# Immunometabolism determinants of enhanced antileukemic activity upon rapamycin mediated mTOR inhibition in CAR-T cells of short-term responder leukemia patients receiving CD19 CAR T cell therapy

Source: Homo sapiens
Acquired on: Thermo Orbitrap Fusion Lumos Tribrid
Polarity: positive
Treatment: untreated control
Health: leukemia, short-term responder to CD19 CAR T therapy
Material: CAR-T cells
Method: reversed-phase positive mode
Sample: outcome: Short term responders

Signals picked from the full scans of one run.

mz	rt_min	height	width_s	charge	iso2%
236.907	0.98	4.1e5	2	-	-
216.923	0.98	3.7e5	4	-	-
281.905	0.98	3.4e5	3	-	-
349.892	0.98	3.3e5	2	-	-
244.915	0.98	3.3e5	2	-	-
275.892	0.98	2.7e5	2	-	-
884.831	0.99	7.3e5	3	-	-
173.078	0.99	6.6e5	11	-	-
696.846	0.99	5.4e5	4	-	-
725.860	0.99	5.0e5	3	-	-
764.833	0.99	4.7e5	2	-	-
767.841	0.99	4.2e5	3	-	-
952.817	0.99	4.1e5	3	-	-
372.882	0.99	4.0e5	2	-	-
348.990	0.99	3.9e5	3	-	-
589.885	0.99	3.8e5	2	-	-
560.870	0.99	3.8e5	2	-	-
832.820	0.99	3.7e5	4	-	-
644.832	0.99	3.5e5	2	-	-
903.815	0.99	3.1e5	3	-	-
621.842	0.99	2.8e5	2	-	-
440.869	1.00	5.8e5	5	-	-
741.835	1.00	4.4e5	4	-	-
156.948	1.00	4.3e5	4	-	-
628.858	1.00	3.9e5	3	-	-
759.853	1.00	3.7e5	3	-	-
472.902	1.00	3.6e5	3	-	-
508.857	1.00	3.0e5	3	-	-
1048.124	1.01	1.1e6	4	-	-
226.963	1.01	9.4e5	5	-	-
1179.276	1.01	8.6e5	4	2	-
952.150	1.01	8.1e5	4	-	-
980.471	1.01	7.4e5	3	-	-
929.487	1.01	7.2e5	3	3	-
975.148	1.01	7.2e5	3	-	-
934.812	1.01	7.0e5	4	-	-
997.475	1.01	6.9e5	3	-	-
1020.138	1.01	6.9e5	3	-	-
304.895	1.01	6.0e5	4	-	-
217.105	1.01	6.0e5	15	-	-
1315.249	1.01	4.7e5	3	-	-
873.333	1.02	1.8e6	5	2	-
1246.761	1.02	1.7e6	5	-	-
1077.295	1.02	1.6e6	4	-	-
962.800	1.02	1.1e6	4	-	-
1348.738	1.02	8.3e5	3	-	-
1297.736	1.02	7.9e5	5	-	-
1167.094	1.02	7.6e5	3	-	-
1382.733	1.02	7.5e5	5	-	-
1048.458	1.02	6.3e5	3	-	-
1071.454	1.02	6.0e5	3	-	-
1184.433	1.02	5.5e5	3	-	-
1003.134	1.02	5.5e5	3	3	-
673.847	1.02	5.2e5	4	-	-
917.475	1.02	4.8e5	3	-	-
1280.752	1.03	1.7e6	4	-	-
1008.125	1.03	1.5e6	3	-	-
1314.746	1.03	1.5e6	5	-	-
1002.799	1.03	1.5e6	3	1	-
1076.111	1.03	1.5e6	4	-	-
1111.288	1.03	1.4e6	4	-	-
1070.785	1.03	1.4e6	4	-	-
980.137	1.03	1.3e6	4	-	-
1166.761	1.03	1.3e6	5	-	-
1030.786	1.03	1.3e6	5	-	-
1145.281	1.03	1.2e6	4	2	-
1121.435	1.03	1.2e6	3	-	-
1161.436	1.03	1.2e6	3	-	-
1356.728	1.03	1.1e6	4	-	-
1098.774	1.03	1.1e6	3	-	-
1206.759	1.03	1.1e6	2	-	-
1127.095	1.03	9.5e5	3	-	-
1121.769	1.03	9.3e5	3	-	-
1213.268	1.03	8.4e5	3	-	-
1289.243	1.03	7.8e5	3	-	-
1008.458	1.03	7.5e5	3	-	-
968.124	1.03	7.4e5	3	-	-
1390.721	1.03	7.2e5	4	-	-
1172.420	1.03	6.7e5	3	-	-
1014.116	1.03	6.3e5	3	-	-
1302.734	1.03	6.2e5	3	-	-
1048.791	1.03	6.0e5	4	-	-
1076.445	1.03	5.7e5	3	-	-
1139.107	1.03	5.7e5	3	-	-
304.020	1.03	5.5e5	4	-	-
912.151	1.03	4.6e5	4	-	-
1322.735	1.04	1.8e6	4	1	-
1288.742	1.04	1.8e6	5	-	-
1254.748	1.04	1.7e6	5	-	-
567.391	1.04	1.3e6	5	-	-
1104.099	1.04	1.3e6	3	-	-
1093.449	1.04	1.3e6	3	3	-
1398.708	1.04	1.2e6	4	-	-
1153.269	1.04	1.2e6	5	2	-
1187.261	1.04	1.2e6	4	-	-
1025.461	1.04	1.1e6	3	3	-
1161.255	1.04	1.1e6	3	2	-
957.475	1.04	1.1e6	4	-	-
1081.770	1.04	1.1e6	3	-	-
985.796	1.04	1.0e6	3	-	-
1138.772	1.04	9.1e5	4	-	-
1036.778	1.04	9.0e5	3	-	-
1221.256	1.04	8.5e5	4	2	-
1104.431	1.04	8.5e5	4	-	-
1013.782	1.04	8.0e5	3	-	-
1257.410	1.04	8.0e5	3	-	-
1466.694	1.04	7.9e5	3	-	-
1365.723	1.04	7.9e5	4	-	-
1229.244	1.04	7.7e5	4	2	-
940.138	1.04	7.7e5	3	-	-
1184.098	1.04	7.7e5	4	-	-
1195.413	1.04	7.0e5	3	3	-
209.078	1.04	6.3e5	10	-	-
532.895	1.05	1.8e6	6	-	-
1013.449	1.05	1.8e6	3	-	-
889.307	1.05	1.7e6	4	2	-
821.320	1.05	1.7e6	4	2	-
1085.282	1.05	1.7e6	4	2	-
991.288	1.05	1.6e6	4	2	-
1119.275	1.05	1.6e6	4	2	-
1296.727	1.05	1.6e6	3	-	-
1064.099	1.05	1.3e6	2	-	-
1025.282	1.05	1.3e6	4	2	-
1081.435	1.05	1.3e6	4	-	-
1036.111	1.05	1.2e6	4	-	-
985.463	1.05	1.2e6	5	-	-
617.358	1.05	1.1e6	5	-	-
1149.423	1.05	1.0e6	4	-	-
1127.261	1.05	9.8e5	3	2	-
1172.084	1.05	9.6e5	3	-	-
1093.269	1.05	9.6e5	4	2	-
991.452	1.05	8.9e5	3	3	-
1018.775	1.05	8.6e5	3	-	-
1255.249	1.05	8.5e5	3	-	-
693.333	1.05	8.4e5	2	2	-
1150.090	1.05	8.3e5	4	-	-
795.314	1.05	8.0e5	3	2	-
632.861	1.05	7.1e5	3	-	-
1059.442	1.05	6.8e5	3	3	-
428.898	1.05	6.6e5	3	-	-
1357.230	1.05	6.1e5	4	-	-
1325.397	1.05	5.5e5	3	-	-
1082.103	1.05	5.4e5	3	-	-
968.792	1.05	5.4e5	5	-	-
719.339	1.06	1.8e6	5	1	-
106.950	1.06	1.8e6	5	-	-
700.818	1.06	1.7e6	3	-	-
957.295	1.06	1.7e6	5	2	-
590.850	1.06	1.7e6	3	-	-
923.301	1.06	1.6e6	4	2	-
855.314	1.06	1.6e6	4	-	-
768.805	1.06	1.5e6	3	-	-
1202.734	1.06	1.5e6	3	1	-
904.779	1.06	1.5e6	4	-	-
575.377	1.06	1.4e6	5	2	-
1270.721	1.06	1.3e6	3	-	-
727.326	1.06	1.3e6	3	2	-
1195.249	1.06	1.3e6	3	2	-
1210.722	1.06	1.3e6	3	-	-
1109.422	1.06	1.2e6	3	-	-
931.288	1.06	1.2e6	2	-	-
632.830	1.06	1.2e6	3	-	-
965.281	1.06	1.1e6	3	2	-
761.320	1.06	1.1e6	3	-	-
1041.436	1.06	1.0e6	3	3	-
1154.747	1.06	1.0e6	3	-	-
863.301	1.06	9.8e5	4	2	-
1067.263	1.06	9.5e5	3	2	-
583.365	1.06	9.4e5	3	-	-
1236.729	1.06	9.3e5	3	-	-
1033.269	1.06	9.3e5	3	2	-
464.860	1.06	9.3e5	4	-	-
548.869	1.06	9.0e5	5	-	-
1132.085	1.06	8.5e5	3	-	-
996.113	1.06	7.7e5	3	-	-
1086.762	1.06	7.4e5	3	-	-
1432.700	1.06	7.3e5	4	-	-
396.873	1.06	7.3e5	2	-	-
235.057	1.06	5.9e5	5	-	-
181.084	1.06	5.4e5	11	-	-
836.792	1.07	1.4e6	3	-	-
972.766	1.07	1.3e6	3	-	-
818.773	1.07	1.3e6	2	-	-
886.760	1.07	1.3e6	2	-	-
260.897	1.07	1.2e6	5	-	-
659.339	1.07	1.1e6	2	2	-
312.911	1.07	8.9e5	5	-	-
149.613	1.07	8.8e5	5	-	-
178.287	1.07	7.6e5	7	-	-
772.903	1.08	1.6e6	3	-	-
764.916	1.08	1.4e6	3	-	-
798.910	1.08	1.3e6	3	-	-
315.018	1.10	1.8e6	4	-	-
627.112	1.10	1.6e6	2	-	-
177.025	1.10	1.3e6	2	-	-
271.040	1.10	1.2e6	3	-	-
305.961	1.10	7.8e5	3	-	-
191.040	1.11	1.3e6	2	-	-
225.035	1.11	1.3e6	2	-	-
537.142	1.11	9.4e5	3	-	-
